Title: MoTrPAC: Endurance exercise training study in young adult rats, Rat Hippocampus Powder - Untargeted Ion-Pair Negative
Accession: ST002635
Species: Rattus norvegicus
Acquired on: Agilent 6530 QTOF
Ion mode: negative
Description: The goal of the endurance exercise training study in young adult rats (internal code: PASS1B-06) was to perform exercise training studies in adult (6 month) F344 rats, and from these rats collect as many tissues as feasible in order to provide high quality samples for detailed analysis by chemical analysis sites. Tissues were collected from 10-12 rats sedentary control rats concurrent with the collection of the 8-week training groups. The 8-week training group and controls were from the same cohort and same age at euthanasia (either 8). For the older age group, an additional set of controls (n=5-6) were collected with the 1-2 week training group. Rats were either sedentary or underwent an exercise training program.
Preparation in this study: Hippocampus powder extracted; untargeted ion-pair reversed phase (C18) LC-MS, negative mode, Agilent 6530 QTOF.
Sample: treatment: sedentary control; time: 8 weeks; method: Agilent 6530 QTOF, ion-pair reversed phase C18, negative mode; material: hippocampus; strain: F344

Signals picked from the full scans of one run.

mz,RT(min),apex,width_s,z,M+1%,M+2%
612.547,16.18,1.2e3,5,-,-,-
830.628,16.18,1.1e3,7,-,-,-
752.471,16.18,1.1e3,4,-,-,-
802.516,16.18,1.1e3,6,-,-,-
670.464,16.20,4.6e3,6,1,32,-
527.259,16.20,2.5e3,6,1,38,-
953.604,16.20,2.3e3,6,1,47,19
755.516,16.20,2.0e3,8,1,56,-
949.880,16.20,1.8e3,7,-,-,-
533.208,16.20,1.7e3,9,-,-,-
717.506,16.20,1.1e3,5,-,-,-
1001.658,16.20,1.1e3,6,-,-,-
645.494,16.20,1.1e3,4,-,-,-
465.156,16.20,1.0e3,5,-,-,-
749.494,16.20,1.0e3,6,-,-,-
720.480,16.20,1.0e3,6,-,-,-
583.335,16.20,9.5e2,25,-,-,-
451.204,16.21,3.2e3,8,1,26,-
530.232,16.21,3.2e3,7,1,26,-
463.161,16.21,2.8e3,6,-,-,-
909.577,16.21,1.7e3,9,-,-,-
609.261,16.21,1.5e3,5,-,-,-
612.235,16.21,1.3e3,7,-,-,-
615.212,16.21,1.3e3,8,-,-,-
755.442,16.21,1.2e3,6,-,-,-
613.525,16.21,1.1e3,7,-,-,-
761.411,16.21,1.0e3,9,-,-,-
960.610,16.23,2.4e3,7,1,39,-
916.585,16.23,2.1e3,8,-,-,-
912.554,16.23,2.1e3,7,1,54,-
865.558,16.23,2.0e3,5,-,-,-
446.260,16.23,1.9e3,7,-,-,-
1026.197,16.23,1.5e3,7,1,34,-
889.725,16.23,1.3e3,6,1,78,-
536.182,16.23,1.2e3,7,-,-,-
869.579,16.25,3.3e3,8,-,-,-
913.609,16.25,2.0e3,6,1,63,32
957.632,16.25,1.6e3,8,1,50,-
711.490,16.25,1.2e3,9,-,-,-
950.883,16.26,1.1e3,11,-,-,-
546.317,16.28,2.3e3,8,-,-,-
889.203,16.28,2.1e3,9,1,33,-
561.358,16.28,1.1e3,8,-,-,-
631.295,16.28,1.0e3,7,-,-,-
719.247,16.30,4.0e3,6,1,23,-
634.270,16.30,3.9e3,8,1,31,-
804.225,16.30,3.3e3,6,1,21,-
974.179,16.30,2.3e3,7,1,31,-
418.300,16.30,1.2e3,7,-,-,-
828.525,16.30,1.1e3,8,1,74,-
339.200,16.31,1.9e3,12,-,-,-
1059.159,16.31,1.7e3,7,1,43,-
825.563,16.31,1.7e3,7,1,63,-
316.921,16.31,1.6e3,35,-,-,-
781.535,16.31,1.5e3,8,-,-,-
1144.134,16.31,1.2e3,8,-,-,-
870.581,16.31,1.1e3,9,-,-,-
933.542,16.33,9.6e2,34,-,-,-
566.381,16.35,1.1e3,13,-,-,-
629.448,16.36,1.5e3,5,-,-,-
405.269,16.36,1.2e3,7,-,-,-
444.316,16.38,2.7e3,7,1,40,-
1077.143,16.38,1.0e3,25,-,-,-
569.357,16.40,1.9e3,10,-,-,-
490.331,16.40,1.3e3,6,-,-,-
491.327,16.40,1.2e3,21,-,-,-
399.321,16.40,1.0e3,7,-,-,-
307.264,16.41,1.7e3,7,-,-,-
506.244,16.41,1.0e3,8,-,-,-
443.248,16.43,1.1e3,10,-,-,-
496.319,16.45,1.4e3,8,-,-,-
467.289,16.45,1.4e3,14,-,-,-
889.526,16.45,1.2e3,9,1,71,-
569.393,16.45,9.5e2,14,-,-,-
486.876,16.46,2.4e3,35,-,-,-
1132.491,16.46,9.8e2,21,-,-,-
931.535,16.46,9.6e2,8,-,-,-
887.569,16.48,1.1e3,11,-,-,-
861.505,16.51,1.6e3,10,1,52,-
269.248,16.51,1.3e3,11,-,-,-
1136.501,16.51,1.2e3,10,-,-,-
1038.018,16.53,2.1e3,28,-,-,-
417.323,16.53,1.1e3,6,-,-,-
1073.010,16.55,4.8e3,9,2,113,-
401.899,16.55,2.5e3,43,-,-,-
1115.501,16.55,2.4e3,10,2,116,-
1094.019,16.55,1.5e3,9,2,140,-
1104.526,16.55,1.2e3,9,-,-,-
496.311,16.55,9.7e2,27,-,-,-
1083.023,16.56,2.8e3,10,2,121,-
1040.215,16.56,1.3e3,10,-,-,-
929.113,16.56,1.0e3,72,-,-,-
1157.988,16.58,1.5e3,9,2,86,-
527.311,16.58,1.2e3,7,-,-,-
891.535,16.60,1.1e3,38,-,-,-
794.587,16.63,1.5e3,17,-,-,-
571.368,16.63,1.2e3,14,-,-,-
748.485,16.63,1.2e3,14,-,-,-
492.320,16.65,1.6e3,14,-,-,-
477.952,16.65,1.0e3,25,-,-,-
820.601,16.65,1.0e3,16,-,-,-
572.311,16.66,1.1e3,16,-,-,-
760.588,16.68,9.5e2,9,-,-,-
545.282,16.71,1.2e3,20,-,-,-
835.507,16.71,9.7e2,6,-,-,-
794.541,16.73,3.5e3,26,-,-,-
417.323,16.75,2.4e3,9,-,-,-
590.391,16.75,1.1e3,20,-,-,-
825.595,16.75,9.9e2,25,-,-,-
963.490,16.75,9.6e2,39,-,-,-
965.998,16.76,2.0e3,3,-,-,-
805.986,16.76,1.5e3,4,-,-,-
762.582,16.78,1.5e3,29,-,-,-
415.325,16.78,1.2e3,10,-,-,-
901.589,16.78,9.9e2,20,-,-,-
458.331,16.80,2.0e3,10,1,41,-
474.979,16.81,1.4e3,14,-,-,-
544.281,16.83,1.9e3,33,-,-,-
848.529,16.83,9.6e2,31,-,-,-
1094.515,16.85,1.0e3,8,1,53,-
774.587,16.86,2.0e3,36,-,-,-
1083.025,16.88,1.6e3,11,2,96,-
846.541,16.88,1.4e3,14,-,-,-
706.552,16.88,1.0e3,16,-,-,-
832.570,16.88,9.5e2,7,-,-,-
880.522,16.91,1.5e3,29,-,-,-
887.578,16.91,1.3e3,34,-,-,-
878.659,16.91,1.0e3,22,-,-,-
794.580,16.93,2.3e3,14,-,-,-
847.558,16.93,1.4e3,6,-,-,-
484.278,16.94,1.4e3,11,-,-,-
915.600,16.94,1.1e3,10,-,-,-
903.467,16.94,1.1e3,9,2,99,-
1039.017,16.94,1.0e3,8,2,89,-
112.986,16.94,1.0e3,26,-,-,-
1018.011,16.96,2.6e3,8,2,100,-
1054.230,16.96,2.3e3,7,1,32,-
820.605,16.96,1.6e3,20,-,-,-
613.383,16.96,1.2e3,11,-,-,-
832.559,16.96,1.1e3,12,-,-,-
610.408,16.96,1.0e3,9,-,-,-
763.542,16.98,1.3e3,28,-,-,-
740.521,16.98,9.9e2,4,-,-,-
255.233,16.99,1.8e3,14,-,-,-
431.226,17.01,2.0e3,9,1,31,-
864.597,17.01,1.6e3,18,-,-,-
465.175,17.01,1.6e3,9,-,-,-
611.277,17.01,1.6e3,11,-,-,-
538.199,17.01,1.4e3,8,-,-,-
846.551,17.01,1.4e3,27,-,-,-
426.279,17.01,1.4e3,9,-,-,-
614.563,17.01,1.2e3,11,-,-,-
899.612,17.01,9.6e2,20,-,-,-
532.248,17.03,4.9e3,9,1,39,-
529.274,17.03,4.1e3,9,1,23,-
453.220,17.03,3.7e3,10,1,34,-
895.771,17.03,3.2e3,6,1,57,-
428.251,17.03,2.9e3,9,1,28,-
359.295,17.03,2.6e3,7,-,-,-
639.400,17.03,2.1e3,9,1,42,-
614.252,17.03,2.1e3,10,-,-,-
507.281,17.03,1.7e3,10,-,-,-
617.227,17.03,1.6e3,11,-,-,-
874.779,17.03,1.3e3,5,-,-,-
873.778,17.03,1.3e3,6,-,-,-
636.425,17.03,1.2e3,14,-,-,-
955.900,17.03,1.2e3,16,-,-,-
889.521,17.03,1.1e3,17,-,-,-
760.489,17.03,9.9e2,7,-,-,-
1011.859,17.04,4.1e3,12,1,74,53
649.527,17.04,3.5e3,7,1,58,37
535.223,17.04,2.6e3,10,1,31,-
510.254,17.04,2.5e3,10,-,-,-
652.501,17.04,2.4e3,9,1,64,38
756.501,17.04,1.7e3,7,-,-,-
731.534,17.04,1.5e3,10,1,57,-
734.505,17.04,1.3e3,13,-,-,-
1042.845,17.04,1.2e3,10,-,-,-
467.171,17.04,9.6e2,7,-,-,-
613.560,17.06,4.3e3,8,-,-,-
753.525,17.06,2.0e3,9,-,-,-
620.200,17.06,1.4e3,7,-,-,-
425.276,17.08,2.6e3,11,-,-,-
1014.815,17.08,1.4e3,5,1,68,-
513.229,17.08,1.2e3,10,-,-,-
1029.875,17.09,3.5e3,13,1,73,62
954.903,17.09,3.1e3,10,-,-,-
958.964,17.09,2.1e3,8,2,61,-
863.573,17.09,1.1e3,12,-,-,-
696.253,17.09,1.1e3,11,-,-,-
947.969,17.11,2.0e3,9,2,114,-
615.535,17.11,1.6e3,7,1,62,-
842.569,17.11,1.1e3,9,-,-,-
819.594,17.13,3.1e3,41,-,-,-
394.259,17.13,2.7e3,5,1,30,-
957.475,17.13,1.2e3,12,2,150,-
937.479,17.14,1.8e3,12,2,70,-
916.594,17.14,1.4e3,29,-,-,-
473.285,17.14,1.1e3,8,-,-,-
476.260,17.14,9.6e2,5,-,-,-
